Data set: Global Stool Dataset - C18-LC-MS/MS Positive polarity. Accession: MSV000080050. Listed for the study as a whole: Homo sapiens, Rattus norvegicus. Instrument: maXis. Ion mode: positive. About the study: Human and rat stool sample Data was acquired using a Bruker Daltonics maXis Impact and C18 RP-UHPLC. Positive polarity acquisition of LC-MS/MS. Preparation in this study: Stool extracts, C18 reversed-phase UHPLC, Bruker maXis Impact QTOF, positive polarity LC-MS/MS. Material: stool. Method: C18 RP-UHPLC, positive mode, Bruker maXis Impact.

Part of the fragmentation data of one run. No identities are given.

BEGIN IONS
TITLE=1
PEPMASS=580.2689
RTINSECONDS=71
116.070 52
148.110 25
160.046 24
188.070 35
189.077 21
209.097 28
213.123 100
214.126 31
237.120 22
240.095 41
END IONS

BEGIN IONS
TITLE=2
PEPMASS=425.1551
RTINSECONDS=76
119.047 10
144.081 7
147.043 100
148.047 12
170.080 13
199.050 8
200.079 7
216.087 12
249.983 8
279.113 13
END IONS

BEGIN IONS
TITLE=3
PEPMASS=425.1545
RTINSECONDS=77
119.050 14
130.062 7
147.044 100
148.045 10
170.082 10
204.973 8
216.084 8
217.063 8
249.982 11
279.124 14
END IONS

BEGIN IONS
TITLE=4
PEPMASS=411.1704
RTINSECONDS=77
122.059 57
128.052 27
160.040 43
163.084 29
174.057 28
189.069 100
190.073 24
191.081 22
193.099 32
323.100 62
END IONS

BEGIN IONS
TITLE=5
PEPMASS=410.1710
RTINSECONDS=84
120.081 27
122.058 34
160.042 67
163.083 29
174.056 31
189.069 100
193.097 23
215.137 23
217.066 21
235.102 21
END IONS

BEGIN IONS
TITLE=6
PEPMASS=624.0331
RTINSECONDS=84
393.971 4
475.993 4
477.989 6
540.005 17
558.017 6
622.029 100
END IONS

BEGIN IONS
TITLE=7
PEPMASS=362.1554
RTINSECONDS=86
98.092 27
124.037 23
132.099 36
155.117 40
156.105 26
182.124 22
184.097 33
185.057 100
201.123 67
247.126 42
END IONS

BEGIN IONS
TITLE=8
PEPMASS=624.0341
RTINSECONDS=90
455.985 4
475.992 4
477.988 9
540.003 15
558.015 5
622.029 100
END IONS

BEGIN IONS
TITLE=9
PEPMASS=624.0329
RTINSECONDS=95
393.968 4
477.989 6
540.007 15
558.014 5
622.029 100
END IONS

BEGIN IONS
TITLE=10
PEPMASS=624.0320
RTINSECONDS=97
393.967 5
477.984 5
540.004 16
558.018 5
622.029 100
END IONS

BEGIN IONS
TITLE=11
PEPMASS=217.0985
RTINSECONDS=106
91.051 13
111.974 12
119.058 12
127.056 12
136.939 14
143.078 17
144.079 100
145.081 25
156.083 14
176.932 13
END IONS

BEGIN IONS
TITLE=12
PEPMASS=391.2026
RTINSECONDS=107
110.068 23
129.103 20
132.092 20
164.105 34
165.074 20
166.074 21
170.061 22
212.130 31
230.140 100
355.178 24
END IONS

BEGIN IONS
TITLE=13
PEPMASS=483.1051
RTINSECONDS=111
114.037 24
134.057 28
147.045 36
160.043 100
161.067 21
217.059 41
231.099 26
255.043 24
275.073 30
349.082 36
END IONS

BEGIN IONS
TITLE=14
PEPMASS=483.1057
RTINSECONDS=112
134.062 60
160.041 100
162.056 39
187.051 35
217.062 69
234.021 54
255.047 27
275.069 31
323.084 42
349.085 32
END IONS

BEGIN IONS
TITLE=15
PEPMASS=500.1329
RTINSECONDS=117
160.042 97
162.054 32
187.053 57
189.065 28
217.060 83
229.046 30
296.076 31
321.090 35
349.082 100
350.083 27
END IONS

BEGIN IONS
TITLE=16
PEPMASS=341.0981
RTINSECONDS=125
119.048 36
125.003 12
128.062 12
144.082 12
147.043 100
148.045 45
188.066 13
189.067 13
200.139 12
237.167 12
END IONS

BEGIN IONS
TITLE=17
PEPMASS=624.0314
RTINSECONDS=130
455.982 5
477.988 7
540.004 16
558.017 5
622.027 100
END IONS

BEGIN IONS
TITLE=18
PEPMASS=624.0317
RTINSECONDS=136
393.967 5
455.984 5
477.989 9
540.005 17
558.017 6
622.029 100
624.030 5
END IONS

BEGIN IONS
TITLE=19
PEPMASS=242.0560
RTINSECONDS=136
105.033 28
107.049 51
114.037 28
133.028 26
134.035 38
134.059 48
137.006 77
146.057 28
161.071 100
189.066 26
END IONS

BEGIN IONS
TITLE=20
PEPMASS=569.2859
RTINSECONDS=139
164.106 19
195.119 17
196.130 26
212.127 20
217.059 16
245.187 26
323.196 100
324.194 27
349.080 24
371.220 27
END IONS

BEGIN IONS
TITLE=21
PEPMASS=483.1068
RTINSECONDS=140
114.036 24
133.028 18
134.058 15
160.042 100
162.054 28
187.054 23
217.060 41
234.022 19
255.042 19
349.084 34
END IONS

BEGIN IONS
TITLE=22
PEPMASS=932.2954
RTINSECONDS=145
160.041 34
190.033 14
296.075 15
321.091 26
349.082 53
350.077 13
351.083 17
483.106 100
484.105 29
500.129 49
END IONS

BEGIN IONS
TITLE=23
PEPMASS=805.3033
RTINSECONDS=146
160.038 35
187.109 100
245.074 32
341.108 33
359.120 60
455.146 39
470.149 68
488.160 63
490.176 41
619.205 35
END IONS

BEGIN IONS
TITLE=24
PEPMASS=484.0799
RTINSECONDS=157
124.086 47
135.055 32
160.062 18
162.077 23
192.035 19
206.067 100
207.072 17
238.040 95
271.018 36
272.023 18
END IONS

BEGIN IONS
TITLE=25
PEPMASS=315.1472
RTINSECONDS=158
112.087 21
116.069 22
138.050 19
150.090 31
180.100 35
185.106 27
198.113 25
211.153 29
224.133 21
239.149 100
END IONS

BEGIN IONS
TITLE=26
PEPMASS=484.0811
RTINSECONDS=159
124.087 45
135.054 38
160.061 19
161.064 10
162.076 19
192.036 16
206.066 100
207.068 16
238.039 90
271.017 51
END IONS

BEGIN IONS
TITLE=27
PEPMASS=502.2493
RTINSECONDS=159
116.071 64
155.081 51
160.039 40
173.125 53
201.122 38
215.136 60
217.118 100
240.129 38
286.138 40
387.192 67
END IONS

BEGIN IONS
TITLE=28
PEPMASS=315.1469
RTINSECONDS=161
112.085 24
114.035 25
116.073 38
125.000 41
129.099 40
130.056 29
131.066 24
150.090 49
180.106 31
239.148 100
END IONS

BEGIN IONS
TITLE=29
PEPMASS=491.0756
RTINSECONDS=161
123.076 12
124.087 34
129.101 12
154.061 40
168.076 48
169.079 14
200.048 100
231.017 12
232.020 64
233.028 46
END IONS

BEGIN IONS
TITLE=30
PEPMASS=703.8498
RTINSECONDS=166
129.099 25
130.103 29
171.072 32
189.087 100
325.143 21
349.083 21
445.240 33
618.794 56
619.300 34
620.294 22
END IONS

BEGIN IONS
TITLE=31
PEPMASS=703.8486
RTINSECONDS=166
129.101 21
171.076 30
189.086 100
268.132 25
311.172 21
339.161 28
340.169 28
396.192 48
618.796 43
619.297 40
END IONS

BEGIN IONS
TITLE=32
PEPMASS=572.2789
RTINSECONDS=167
110.070 44
156.076 100
160.042 25
189.070 23
215.139 22
227.102 29
244.089 28
249.121 28
311.098 32
324.203 27
END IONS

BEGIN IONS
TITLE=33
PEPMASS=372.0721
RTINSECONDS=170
135.064 37
139.038 29
154.056 26
160.040 100
179.055 34
189.066 35
217.061 28
255.040 36
275.068 31
349.085 42
END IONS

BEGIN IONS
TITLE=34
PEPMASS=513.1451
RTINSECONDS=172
106.997 45
160.041 49
187.053 48
189.066 37
233.080 26
234.085 37
244.070 39
290.076 60
338.147 100
364.094 61
END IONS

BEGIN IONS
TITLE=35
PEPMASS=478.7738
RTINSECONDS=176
115.085 25
129.101 32
198.123 33
199.109 17
217.118 96
218.119 18
226.117 100
325.184 37
394.209 14
412.220 14
END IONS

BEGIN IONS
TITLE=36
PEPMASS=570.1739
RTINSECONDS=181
114.036 24
160.043 100
187.050 27
192.102 24
217.060 61
229.047 24
235.069 32
321.090 23
349.082 74
483.106 44
END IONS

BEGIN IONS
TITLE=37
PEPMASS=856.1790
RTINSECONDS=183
124.087 36
160.041 9
168.075 25
199.039 10
200.048 58
232.020 41
233.028 100
234.028 10
445.081 19
491.079 21
END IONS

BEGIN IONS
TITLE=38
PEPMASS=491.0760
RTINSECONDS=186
97.063 18
124.087 42
135.066 18
154.060 47
168.076 80
181.070 20
199.040 15
200.048 100
232.020 81
233.026 42
END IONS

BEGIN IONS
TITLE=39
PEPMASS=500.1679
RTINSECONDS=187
160.043 97
162.055 32
172.059 34
187.053 51
217.060 55
235.068 32
255.038 30
321.089 30
323.102 40
349.083 100
END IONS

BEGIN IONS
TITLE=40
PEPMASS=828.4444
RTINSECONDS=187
217.117 24
325.186 66
355.042 24
424.254 29
495.254 19
511.282 20
594.328 36
612.333 48
613.332 19
828.448 100
END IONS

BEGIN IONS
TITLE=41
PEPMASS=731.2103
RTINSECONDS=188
124.085 34
160.042 63
301.068 26
311.101 100
312.105 30
332.062 25
339.096 25
349.085 85
509.108 33
714.189 37
END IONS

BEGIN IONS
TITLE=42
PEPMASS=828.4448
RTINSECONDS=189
156.068 28
160.042 45
200.045 32
204.082 49
226.116 29
325.183 52
355.041 100
357.055 29
424.251 34
828.441 57
END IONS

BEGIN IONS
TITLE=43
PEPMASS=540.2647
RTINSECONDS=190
130.047 46
147.111 30
183.111 39
201.123 44
244.164 100
245.076 35
245.172 32
328.109 38
346.122 47
349.083 32
END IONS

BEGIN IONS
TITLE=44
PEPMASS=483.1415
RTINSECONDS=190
129.104 25
147.047 21
157.098 21
160.040 100
217.059 32
234.025 22
255.043 24
277.141 19
349.087 23
355.179 20
END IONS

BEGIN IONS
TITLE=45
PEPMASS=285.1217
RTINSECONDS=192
119.035 6
122.057 5
134.059 5
152.015 10
167.038 100
168.041 16
169.034 20
173.076 5
174.052 5
201.051 7
END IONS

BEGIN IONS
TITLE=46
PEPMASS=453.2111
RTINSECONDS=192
160.041 90
174.059 58
176.049 100
187.055 58
189.067 90
213.091 49
217.060 88
305.075 51
315.148 54
349.084 86
END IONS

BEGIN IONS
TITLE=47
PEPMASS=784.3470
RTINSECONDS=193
160.043 32
184.108 38
212.102 58
325.187 79
440.244 26
539.174 37
556.197 62
641.295 26
652.259 31
669.289 100
END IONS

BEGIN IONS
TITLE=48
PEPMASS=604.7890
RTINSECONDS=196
102.053 39
116.071 39
183.111 93
201.122 80
223.106 52
226.153 64
276.153 62
302.149 55
346.126 47
373.206 100
END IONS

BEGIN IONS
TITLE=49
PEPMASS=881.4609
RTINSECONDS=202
195.112 5
227.177 4
421.279 4
461.187 6
558.237 30
559.250 6
655.294 100
656.298 24
657.291 6
881.462 15
END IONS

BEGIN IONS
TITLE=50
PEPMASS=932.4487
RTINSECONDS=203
268.128 38
297.191 71
317.143 37
325.189 61
414.195 100
584.261 38
584.296 30
649.329 36
851.398 30
916.426 31
END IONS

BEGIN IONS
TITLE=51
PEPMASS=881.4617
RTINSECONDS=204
167.118 6
195.114 8
379.197 5
461.188 11
558.239 21
559.242 6
655.292 100
656.297 40
657.292 16
881.461 12
END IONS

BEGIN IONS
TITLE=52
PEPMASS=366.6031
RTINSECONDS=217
107.050 55
114.035 52
122.058 29
160.041 100
177.056 36
189.066 26
209.032 17
217.058 16
255.045 24
349.088 42
END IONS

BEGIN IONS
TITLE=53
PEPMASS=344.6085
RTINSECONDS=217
107.048 65
114.035 24
128.049 19
148.076 20
160.042 100
162.055 22
189.068 94
217.093 20
255.042 25
331.076 23
END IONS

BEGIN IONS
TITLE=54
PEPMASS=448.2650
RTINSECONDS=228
120.082 27
160.040 25
187.106 26
215.136 100
216.143 29
255.141 55
352.198 27
354.174 26
369.224 66
372.186 28
END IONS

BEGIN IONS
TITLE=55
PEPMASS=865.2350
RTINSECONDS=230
160.044 67
287.056 28
311.100 35
339.098 29
349.085 100
350.086 30
351.079 37
366.104 25
483.103 52
555.154 27
END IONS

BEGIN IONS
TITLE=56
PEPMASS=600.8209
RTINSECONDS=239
117.105 53
120.077 34
130.048 67
147.074 100
205.094 29
211.104 43
228.136 72
260.160 35
400.183 30
528.274 42
END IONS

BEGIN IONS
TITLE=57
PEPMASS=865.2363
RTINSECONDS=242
122.061 26
160.043 45
200.039 20
217.060 31
303.045 19
311.104 35
349.083 100
465.102 19
483.109 25
706.200 18
END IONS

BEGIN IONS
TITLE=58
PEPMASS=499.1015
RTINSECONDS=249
114.036 27
121.028 87
136.073 11
160.042 100
161.046 10
171.083 12
186.089 10
323.102 11
337.095 11
365.077 14
END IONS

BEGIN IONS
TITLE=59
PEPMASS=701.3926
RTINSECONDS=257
120.080 2
133.087 3
159.091 2
197.127 2
203.104 2
216.094 2
217.058 2
360.081 2
399.191 2
701.394 100
END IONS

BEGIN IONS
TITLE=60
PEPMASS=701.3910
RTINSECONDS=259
120.077 9
160.040 8
173.127 13
189.065 13
215.137 9
286.144 11
323.099 15
349.079 11
513.121 9
701.394 100
END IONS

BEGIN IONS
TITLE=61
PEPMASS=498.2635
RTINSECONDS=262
114.035 17
121.028 70
126.054 17
145.027 22
160.041 100
177.054 50
199.177 19
234.112 24
322.207 22
411.181 22
END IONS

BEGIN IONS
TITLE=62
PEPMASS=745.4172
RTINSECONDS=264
136.074 5
181.055 4
213.123 6
229.155 4
250.116 4
315.152 4
317.067 5
323.103 5
349.074 5
745.417 100
END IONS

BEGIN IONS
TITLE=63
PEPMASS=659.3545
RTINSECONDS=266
157.061 34
160.041 22
175.071 32
226.155 57
228.097 52
229.155 100
230.160 31
246.108 23
325.218 23
493.292 23
END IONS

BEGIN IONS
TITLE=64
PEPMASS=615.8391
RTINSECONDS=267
122.063 19
131.081 26
159.078 31
176.046 24
226.152 29
229.155 100
258.145 23
286.135 34
299.138 38
315.146 31
END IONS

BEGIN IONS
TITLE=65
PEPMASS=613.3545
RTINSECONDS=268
160.042 10
229.154 100
230.157 20
258.144 22
286.139 38
287.144 9
299.139 12
303.085 37
328.225 11
357.214 14
END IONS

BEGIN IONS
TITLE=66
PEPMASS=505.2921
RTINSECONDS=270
160.038 37
163.142 25
197.079 43
198.093 31
205.159 32
223.181 27
229.089 27
241.096 25
333.127 39
505.293 100
END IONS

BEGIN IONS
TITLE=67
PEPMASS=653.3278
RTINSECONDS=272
129.061 31
136.078 35
144.082 27
159.095 42
187.074 26
249.161 54
259.112 26
278.154 26
288.131 29
331.081 100
END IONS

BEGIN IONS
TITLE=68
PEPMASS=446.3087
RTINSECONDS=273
93.069 29
122.062 34
167.108 39
187.107 30
187.138 30
229.153 29
243.151 31
271.061 51
323.109 31
446.312 100
END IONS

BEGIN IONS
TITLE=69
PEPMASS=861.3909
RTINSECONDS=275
112.087 24
120.080 38
130.068 38
136.075 46
159.093 60
258.126 23
850.379 30
857.121 24
857.632 21
861.393 100
END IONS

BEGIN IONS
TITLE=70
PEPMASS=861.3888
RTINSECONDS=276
120.081 99
136.076 30
159.092 25
163.035 23
177.049 24
185.106 24
229.146 26
751.294 30
851.385 25
861.386 100
END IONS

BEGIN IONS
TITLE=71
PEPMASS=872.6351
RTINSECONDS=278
120.081 80
130.064 100
136.079 69
185.096 59
287.095 63
528.215 59
595.089 64
869.503 61
870.408 62
870.490 73
END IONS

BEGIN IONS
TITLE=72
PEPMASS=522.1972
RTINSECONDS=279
97.029 80
124.041 47
133.101 20
160.039 31
175.106 25
220.059 100
221.069 30
238.069 27
254.069 25
329.204 28
END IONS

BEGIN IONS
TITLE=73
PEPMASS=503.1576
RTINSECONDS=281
114.036 37
138.054 39
156.064 25
253.101 10
297.090 100
298.093 14
326.085 18
327.088 8
328.083 9
329.100 14
END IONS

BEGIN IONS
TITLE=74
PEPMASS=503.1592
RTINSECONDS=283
114.037 33
138.054 36
156.065 19
160.040 11
229.086 9
291.125 9
297.090 100
298.094 12
320.103 9
326.082 15
END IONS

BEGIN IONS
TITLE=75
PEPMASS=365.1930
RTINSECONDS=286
114.035 40
122.059 31
123.081 100
160.041 36
171.081 68
206.157 28
219.089 58
254.153 39
285.079 28
317.195 42
END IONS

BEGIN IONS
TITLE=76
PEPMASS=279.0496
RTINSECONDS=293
91.055 7
119.048 37
120.052 6
147.043 100
148.049 12
END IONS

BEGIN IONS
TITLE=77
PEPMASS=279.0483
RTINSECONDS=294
91.055 5
119.050 32
147.044 100
148.047 14
149.022 5
162.058 5
221.009 4
234.120 5
239.026 8
END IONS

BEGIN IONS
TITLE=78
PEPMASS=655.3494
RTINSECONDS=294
133.088 25
160.041 27
245.076 24
271.062 34
272.063 25
305.153 24
329.140 30
475.181 44
652.320 29
655.356 100
END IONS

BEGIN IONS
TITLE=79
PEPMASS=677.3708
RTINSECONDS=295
120.080 40
133.087 27
147.041 21
177.095 17
177.118 19
233.168 20
302.145 19
674.352 22
674.864 19
677.367 100
END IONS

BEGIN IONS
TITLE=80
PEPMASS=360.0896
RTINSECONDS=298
136.072 25
175.043 20
223.088 19
229.048 19
273.060 100
274.061 24
275.052 32
276.057 20
287.076 29
360.088 53
END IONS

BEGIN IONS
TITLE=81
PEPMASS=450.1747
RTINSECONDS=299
107.050 6
112.074 5
123.045 9
147.045 6
152.108 12
161.059 6
189.053 73
274.143 100
275.146 23
450.177 7
END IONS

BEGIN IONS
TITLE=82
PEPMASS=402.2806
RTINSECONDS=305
107.084 33
113.097 24
123.077 21
145.101 22
167.068 23
177.157 26
205.157 28
223.167 21
229.081 32
402.280 100
END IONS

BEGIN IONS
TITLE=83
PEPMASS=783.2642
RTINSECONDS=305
127.039 6
145.049 5
147.041 6
163.073 4
175.036 18
207.062 100
208.066 11
253.107 5
END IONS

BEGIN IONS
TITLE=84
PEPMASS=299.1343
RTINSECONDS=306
119.049 18
147.042 34
150.041 18
168.077 22
178.059 22
195.089 100
196.091 30
241.094 35
269.089 21
287.098 21
END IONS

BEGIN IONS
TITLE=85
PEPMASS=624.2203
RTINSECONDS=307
299.137 10
393.967 4
415.970 4
455.983 5
475.167 6
475.986 5
477.989 5
540.004 15
558.012 8
622.026 100
END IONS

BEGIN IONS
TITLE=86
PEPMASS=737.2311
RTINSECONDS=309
127.039 9
147.043 10
175.037 9
177.056 8
207.064 100
207.101 8
208.067 10
300.138 7
351.107 15
369.119 13
END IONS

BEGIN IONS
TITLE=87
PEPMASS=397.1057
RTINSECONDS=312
114.038 18
121.028 100
125.005 24
156.075 17
160.041 95
161.050 22
175.074 20
199.097 17
287.136 16
299.139 30
END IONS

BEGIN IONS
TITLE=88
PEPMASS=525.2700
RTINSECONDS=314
151.112 19
253.194 39
277.195 20
283.203 40
295.205 70
301.215 100
302.218 20
313.215 66
319.224 38
331.225 42
END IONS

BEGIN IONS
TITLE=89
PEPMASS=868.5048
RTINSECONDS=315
868.175 1
868.395 1
868.506 100
868.730 1
END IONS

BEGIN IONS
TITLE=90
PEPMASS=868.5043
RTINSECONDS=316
272.176 1
299.139 1
868.504 100
END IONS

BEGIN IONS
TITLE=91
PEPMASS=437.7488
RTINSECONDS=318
117.033 7
145.027 48
149.062 8
177.054 100
265.154 12
398.342 4
END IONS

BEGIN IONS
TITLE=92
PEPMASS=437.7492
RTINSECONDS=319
117.032 6
145.028 35
149.059 8
177.054 100
248.128 6
265.155 11
399.346 6
END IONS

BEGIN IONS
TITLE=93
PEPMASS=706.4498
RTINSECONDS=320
110.066 10
120.078 10
177.057 8
215.134 9
219.110 9
221.119 11
235.112 8
287.135 8
333.132 8
706.451 100
END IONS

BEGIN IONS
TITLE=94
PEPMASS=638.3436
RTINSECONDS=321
110.070 11
120.081 20
185.163 20
186.089 11
226.119 17
229.152 100
230.156 11
333.151 10
355.157 25
579.307 10
END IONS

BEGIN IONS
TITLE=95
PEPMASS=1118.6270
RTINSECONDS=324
227.174 18
326.243 27
385.189 20
489.303 19
531.258 100
532.257 41
694.320 39
695.317 24
696.302 18
1118.631 32
END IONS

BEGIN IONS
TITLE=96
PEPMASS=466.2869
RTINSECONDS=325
110.069 26
125.004 22
137.063 19
156.075 46
203.070 33
288.159 42
289.166 26
420.286 43
422.303 19
466.287 100
END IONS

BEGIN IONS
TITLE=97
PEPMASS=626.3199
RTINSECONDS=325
176.046 21
267.165 14
299.142 19
311.097 15
374.030 14
457.149 14
475.170 23
541.005 21
623.032 100
624.021 45
END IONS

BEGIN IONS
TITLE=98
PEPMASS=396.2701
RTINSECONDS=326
109.064 10
116.057 10
159.049 9
217.106 10
263.081 10
271.118 11
293.102 9
299.131 13
353.899 10
396.271 100
END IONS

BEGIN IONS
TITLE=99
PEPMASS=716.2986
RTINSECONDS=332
188.076 9
298.112 7
299.135 9
457.160 7
536.226 13
554.245 51
555.261 13
556.237 8
557.254 9
716.296 100
END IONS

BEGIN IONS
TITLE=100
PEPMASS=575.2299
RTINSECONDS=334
136.079 14
159.117 12
167.069 10
197.093 11
255.082 25
273.094 15
299.143 13
308.172 13
343.136 38
575.231 100
END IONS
